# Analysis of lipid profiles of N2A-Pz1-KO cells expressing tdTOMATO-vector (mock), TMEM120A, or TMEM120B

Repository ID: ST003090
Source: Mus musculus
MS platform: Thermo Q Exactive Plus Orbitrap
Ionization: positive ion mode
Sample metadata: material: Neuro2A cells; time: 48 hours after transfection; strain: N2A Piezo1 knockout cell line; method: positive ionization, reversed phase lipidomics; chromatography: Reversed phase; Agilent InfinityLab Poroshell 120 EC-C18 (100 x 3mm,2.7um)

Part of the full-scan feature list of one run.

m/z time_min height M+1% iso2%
277.141 6.36 2.2e5 - -
255.159 6.39 7.5e5 - -
272.185 6.40 4.7e5 18 -
425.156 6.49 5.3e5 23 -
283.117 6.50 5.7e5 - -
420.201 6.52 3.7e5 25 -
403.175 6.54 2.7e5 29 -
262.073 6.56 3.4e5 19 -
284.055 6.57 2.5e5 - -
263.081 6.59 1.0e6 16 -
460.269 6.60 8.4e5 27 -
223.096 6.60 1.7e5 - -
267.122 6.61 4.7e5 14 -
425.135 6.61 3.8e5 24 -
446.253 6.61 2.5e5 25 -
430.203 6.61 2.1e5 - -
385.164 6.61 1.8e5 31 26
448.213 6.61 1.7e5 27 -
790.379 6.61 1.6e5 - -
418.222 6.63 4.3e5 24 -
445.233 6.63 2.5e5 - -
500.281 6.64 2.4e5 - -
389.264 6.67 3.2e5 23 -
245.114 6.68 3.5e5 14 -
360.956 6.68 2.2e5 - -
324.141 6.68 1.8e5 - -
319.186 6.70 1.3e6 16 -
302.159 6.70 5.2e5 16 -
205.122 6.71 2.4e5 - -
253.179 6.73 2.4e5 - -
403.280 6.73 1.6e5 - -
338.003 6.73 1.6e5 - -
272.936 6.74 3.8e5 - -
466.175 6.75 4.5e5 25 -
354.939 6.77 4.2e5 - -
449.148 6.77 1.8e5 30 -
290.947 6.80 1.6e5 - -
317.016 6.81 1.6e5 - -
236.029 6.85 3.5e5 17 -
348.310 6.85 2.6e5 24 -
